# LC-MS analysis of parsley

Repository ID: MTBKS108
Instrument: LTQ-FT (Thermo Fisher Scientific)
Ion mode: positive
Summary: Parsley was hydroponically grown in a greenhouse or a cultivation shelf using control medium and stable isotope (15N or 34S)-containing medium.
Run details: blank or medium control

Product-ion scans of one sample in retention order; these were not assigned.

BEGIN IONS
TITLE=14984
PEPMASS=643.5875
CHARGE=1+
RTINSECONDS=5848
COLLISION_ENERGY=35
335.3986 19
372.1369 15
391.4527 19
393.2698 21
596.9020 20
597.9857 24
607.3407 19
624.8096 59
625.6459 100
626.6124 48
END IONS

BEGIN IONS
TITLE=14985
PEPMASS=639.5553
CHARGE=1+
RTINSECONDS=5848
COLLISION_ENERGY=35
369.3019 18
371.2914 17
387.1849 43
389.2651 100
390.3399 21
406.3680 22
407.0204 55
611.5860 21
621.5375 73
622.5272 38
END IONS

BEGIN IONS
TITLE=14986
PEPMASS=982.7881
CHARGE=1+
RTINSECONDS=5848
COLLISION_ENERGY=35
580.7059 36
698.7758 43
701.8212 34
729.6917 45
769.9941 41
820.3217 52
947.6373 35
963.9375 56
964.9241 100
967.4509 33
END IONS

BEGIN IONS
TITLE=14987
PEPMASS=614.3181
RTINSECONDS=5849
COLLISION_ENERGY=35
277.1694 12
415.2803 100
485.3375 11
521.0521 12
558.4744 26
567.9109 13
569.5170 13
595.5074 54
596.3319 51
597.4559 95
END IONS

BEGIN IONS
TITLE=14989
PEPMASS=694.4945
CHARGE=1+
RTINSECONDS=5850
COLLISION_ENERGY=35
607.4146 7
663.3840 100
676.1655 6
END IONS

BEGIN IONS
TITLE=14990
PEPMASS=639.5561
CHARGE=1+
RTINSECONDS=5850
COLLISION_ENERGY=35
369.2524 23
371.3610 17
387.2620 46
389.2975 100
390.3065 27
406.9485 66
407.9784 13
611.6428 20
621.5488 71
622.5742 39
END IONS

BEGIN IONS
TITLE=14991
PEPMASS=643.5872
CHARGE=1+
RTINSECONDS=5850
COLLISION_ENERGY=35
323.0175 18
354.8683 18
391.3889 28
518.5007 17
597.6109 28
599.5586 24
615.4492 27
624.6461 73
625.5654 100
626.6703 19
END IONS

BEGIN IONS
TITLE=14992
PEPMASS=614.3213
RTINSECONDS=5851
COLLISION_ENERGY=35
371.4076 11
415.2948 78
558.4092 12
564.4574 12
567.5682 22
568.5999 13
577.7195 16
595.4556 56
596.4398 39
597.2782 100
END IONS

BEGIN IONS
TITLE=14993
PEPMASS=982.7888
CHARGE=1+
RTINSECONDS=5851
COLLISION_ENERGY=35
463.3901 29
620.7977 26
699.8832 40
700.8577 45
729.6656 50
911.8660 38
924.8285 32
963.2910 47
964.6431 100
965.7363 95
END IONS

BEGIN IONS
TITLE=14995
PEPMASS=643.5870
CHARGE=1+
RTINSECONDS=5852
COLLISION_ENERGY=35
367.4293 21
389.3661 16
391.3628 24
409.1241 17
596.6581 22
607.1292 25
612.3061 17
624.5883 77
625.5519 100
626.4913 29
END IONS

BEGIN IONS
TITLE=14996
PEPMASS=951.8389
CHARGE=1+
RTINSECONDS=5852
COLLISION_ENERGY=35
431.3544 12
683.4073 6
684.5804 4
697.5846 42
698.6123 14
701.3773 11
702.2537 4
935.1255 10
935.8688 100
936.9877 57
END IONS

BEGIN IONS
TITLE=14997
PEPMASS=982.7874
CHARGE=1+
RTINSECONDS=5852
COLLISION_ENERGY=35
466.9695 29
624.6779 31
661.9024 40
665.5300 26
685.5033 25
750.9657 28
866.8724 30
913.9900 51
964.5757 93
965.5278 100
END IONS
